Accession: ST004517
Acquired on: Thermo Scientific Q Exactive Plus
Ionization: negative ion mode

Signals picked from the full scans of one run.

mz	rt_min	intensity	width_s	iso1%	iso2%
110.0723	0.72	1.9e5	5	-	-
316.1149	0.72	1.8e5	5	-	-
168.0778	0.72	1.7e5	3	-	-
241.0923	0.73	9.0e5	4	-	-
248.9605	0.73	3.1e5	3	-	-
180.0779	0.73	2.3e5	3	-	-
294.0763	0.73	1.5e5	4	-	-
328.1275	0.74	7.0e5	5	-	-
284.1251	0.74	5.6e5	5	-	-
201.1246	0.74	3.4e5	2	-	-
312.1547	0.74	2.7e5	2	-	-
422.1349	0.74	1.2e5	3	-	-
222.0982	0.76	9.4e5	4	-	-
287.1361	0.76	8.3e5	3	-	-
239.0165	0.76	6.9e5	4	-	-
224.0679	0.76	5.0e5	3	-	-
289.1405	0.76	3.7e5	4	-	-
268.1038	0.76	3.5e5	6	-	-
291.1199	0.76	2.7e5	5	-	-
207.0445	0.76	2.3e5	3	-	-
190.0357	0.77	8.6e5	4	-	-
162.0407	0.77	8.3e5	3	-	-
246.0731	0.77	8.1e5	3	-	-
334.1255	0.77	6.3e5	5	-	-
202.0829	0.77	5.6e5	7	-	-
192.0515	0.77	5.3e5	3	-	-
182.0129	0.77	3.7e5	4	-	-
293.1356	0.77	3.4e5	5	-	-
307.1146	0.77	2.4e5	3	-	-
333.0592	0.77	2.1e5	4	-	-
531.1241	0.77	2.1e5	6	-	-
283.1046	0.77	1.6e5	6	-	-
171.0412	0.78	8.5e5	3	-	-
246.1095	0.78	7.8e5	3	-	-
217.0473	0.78	7.2e5	6	-	-
168.9811	0.78	7.1e5	3	-	-
230.0071	0.78	6.7e5	4	-	-
189.0880	0.78	6.2e5	4	-	-
257.1255	0.78	6.1e5	4	-	-
353.1564	0.78	5.6e5	4	-	-
293.0989	0.78	5.5e5	3	-	-
340.0885	0.78	5.2e5	4	-	-
305.0642	0.78	4.7e5	4	-	-
299.1359	0.78	4.7e5	4	-	-
222.0618	0.78	3.7e5	5	-	-
317.1100	0.78	3.5e5	4	-	-
289.1153	0.78	2.7e5	4	-	-
369.1515	0.78	2.0e5	6	-	-
227.0230	0.79	9.0e5	4	-	-
255.0721	0.79	8.5e5	3	-	-
158.0458	0.79	8.5e5	3	-	-
87.0082	0.79	8.1e5	3	-	-
264.0725	0.79	7.7e5	5	-	-
347.1202	0.79	5.4e5	4	-	-
234.0983	0.79	5.4e5	6	-	-
262.1041	0.79	5.3e5	3	-	-
416.1412	0.79	5.3e5	3	-	-
264.1086	0.79	5.1e5	4	-	-
282.0652	0.79	4.1e5	3	-	-
118.9306	0.79	3.4e5	4	-	-
264.0547	0.79	2.7e5	7	-	-
94.9807	0.81	8.5e5	3	-	-
262.0932	0.81	8.5e5	7	-	-
187.0192	0.81	7.9e5	4	-	-
474.1461	0.81	5.3e5	4	-	-
459.1356	0.81	4.6e5	5	-	-
197.0125	0.81	3.2e5	5	-	-
242.0517	0.82	8.9e5	6	-	-
515.1727	0.82	6.7e5	3	-	-
85.0294	0.82	5.8e5	8	-	-
111.0086	0.82	5.7e5	5	-	-
359.1200	0.82	4.9e5	5	-	-
83.0138	0.82	4.8e5	5	-	-
446.1518	0.82	4.6e5	4	-	-
318.0940	0.82	4.3e5	4	-	-
519.1562	0.82	3.9e5	5	-	-
549.1667	0.82	3.8e5	4	-	-
98.0246	0.82	3.1e5	5	-	-
253.0929	0.82	2.5e5	8	-	-
306.1306	0.82	2.0e5	4	-	-
262.0568	0.83	8.6e5	4	-	-
318.1305	0.83	8.3e5	7	-	-
385.0987	0.83	8.2e5	2	-	-
355.0885	0.83	7.5e5	6	-	-
261.0727	0.83	7.3e5	4	-	-
304.1149	0.83	6.9e5	3	-	-
357.1042	0.83	6.5e5	6	-	-
99.0086	0.83	6.3e5	4	-	-
261.1092	0.83	5.2e5	3	-	-
409.1466	0.83	5.1e5	4	-	-
234.0441	0.83	5.1e5	3	-	-
365.1201	0.83	4.8e5	6	-	-
442.1564	0.83	4.7e5	4	-	-
311.0985	0.83	4.6e5	4	-	-
371.1200	0.83	4.0e5	5	-	-
281.0880	0.83	3.9e5	4	-	-
379.1356	0.83	3.5e5	5	-	-
470.1515	0.83	3.3e5	8	-	-
444.1361	0.83	3.2e5	4	-	-
343.0904	0.83	2.6e5	6	-	-
288.0838	0.83	2.1e5	6	-	-
234.0620	0.84	9.6e5	4	-	-
303.1197	0.84	9.4e5	5	-	-
275.1247	0.84	9.0e5	2	-	-
167.0210	0.84	8.9e5	3	-	-
232.0826	0.84	8.2e5	4	-	-
204.0877	0.84	7.8e5	7	-	-
181.0703	0.84	7.2e5	4	-	-
201.0881	0.84	7.2e5	5	-	-
339.0944	0.84	7.1e5	4	-	-
506.1983	0.84	7.0e5	3	-	-
430.1216	0.84	6.8e5	4	-	-
335.1461	0.84	6.6e5	4	-	-
289.0683	0.84	6.4e5	5	-	-
245.0779	0.84	6.2e5	4	-	-
362.1201	0.84	6.0e5	3	-	-
288.1202	0.84	6.0e5	4	-	-
372.1154	0.84	5.8e5	2	-	-
228.0991	0.84	5.7e5	3	-	-
225.0074	0.84	5.7e5	2	-	-
332.1463	0.84	5.6e5	10	-	-
437.1414	0.84	5.2e5	3	-	-
248.1139	0.84	5.1e5	2	-	-
114.0559	0.84	5.1e5	5	-	-
276.0726	0.84	4.9e5	2	-	-
393.1518	0.84	4.9e5	3	-	-
187.0360	0.84	4.9e5	5	-	-
185.0568	0.84	4.8e5	9	-	-
368.1197	0.84	4.7e5	4	-	-
289.1404	0.84	4.6e5	3	-	-
411.1074	0.84	4.6e5	3	-	-
585.2142	0.84	4.5e5	3	-	-
332.1097	0.84	4.5e5	3	-	-
396.1148	0.84	4.5e5	4	-	-
493.1788	0.84	4.4e5	2	-	-
249.0615	0.84	4.4e5	4	-	-
353.0729	0.84	4.3e5	5	-	-
541.1048	0.84	4.3e5	3	-	-
289.1043	0.84	4.3e5	7	-	-
278.1245	0.84	4.0e5	5	-	-
300.1196	0.84	4.0e5	7	-	-
273.1094	0.84	3.9e5	4	-	-
171.0775	0.84	3.8e5	5	-	-
250.0391	0.84	3.7e5	3	-	-
391.1360	0.84	3.6e5	4	-	-
305.0989	0.84	3.4e5	4	-	-
340.1248	0.84	3.2e5	11	-	-
359.1569	0.84	3.2e5	3	-	-
314.0993	0.84	3.0e5	7	-	-
296.0986	0.84	2.9e5	6	-	-
242.0782	0.84	2.8e5	9	-	-
162.0489	0.84	2.7e5	11	-	-
501.1459	0.84	2.6e5	5	-	-
350.1095	0.84	2.6e5	7	-	-
291.0836	0.84	2.5e5	4	-	-
325.0778	0.84	2.4e5	5	-	-
216.0513	0.86	9.0e5	9	-	-
279.0179	0.86	8.7e5	3	-	-
219.0510	0.86	8.5e5	5	-	-
182.0460	0.86	8.3e5	3	-	-
407.1679	0.86	6.8e5	3	-	-
265.0565	0.86	6.8e5	5	-	-
302.1357	0.86	5.9e5	3	-	-
301.1042	0.86	4.7e5	5	-	-
313.1406	0.86	3.4e5	3	-	-
383.1097	0.86	3.4e5	6	-	-
379.1723	0.86	3.2e5	2	-	-
357.1304	0.86	3.2e5	4	-	-
364.1253	0.86	3.1e5	3	-	-
346.1619	0.86	2.9e5	3	-	-
321.0838	0.86	2.1e5	3	-	-
185.0455	0.87	7.6e5	4	-	-
201.0517	0.87	2.7e5	7	-	-
357.0763	0.88	5.3e5	4	-	-
478.2044	0.88	4.7e5	5	-	-
472.1677	0.88	3.0e5	3	-	-
180.0303	0.89	8.6e5	3	-	-
133.0505	0.89	3.7e5	6	-	-
292.1402	0.89	3.3e5	5	-	-
277.1192	0.89	2.1e5	5	-	-
215.1400	0.89	1.7e5	5	-	-
115.0401	0.89	1.6e5	5	-	-
271.0935	0.89	1.6e5	5	-	-
264.0281	0.89	1.4e5	5	-	-
194.0493	0.91	7.7e5	5	-	-
159.0299	0.91	7.0e5	7	-	-
147.0663	0.91	6.4e5	5	-	-
231.0511	0.91	5.5e5	7	-	-
288.0726	0.91	5.3e5	5	-	-
341.0988	0.91	5.1e5	5	-	-
170.0459	0.91	5.0e5	7	-	-
253.1306	0.91	5.0e5	5	-	-
189.0406	0.91	4.7e5	7	-	-
224.0563	0.91	4.3e5	4	-	-
258.0983	0.91	4.0e5	6	-	-
233.0303	0.91	3.2e5	5	-	-
262.1296	0.91	2.1e5	4	-	-
248.0235	0.91	2.0e5	5	-	-
220.0286	0.91	1.7e5	5	-	-
198.0408	0.91	1.7e5	5	-	-
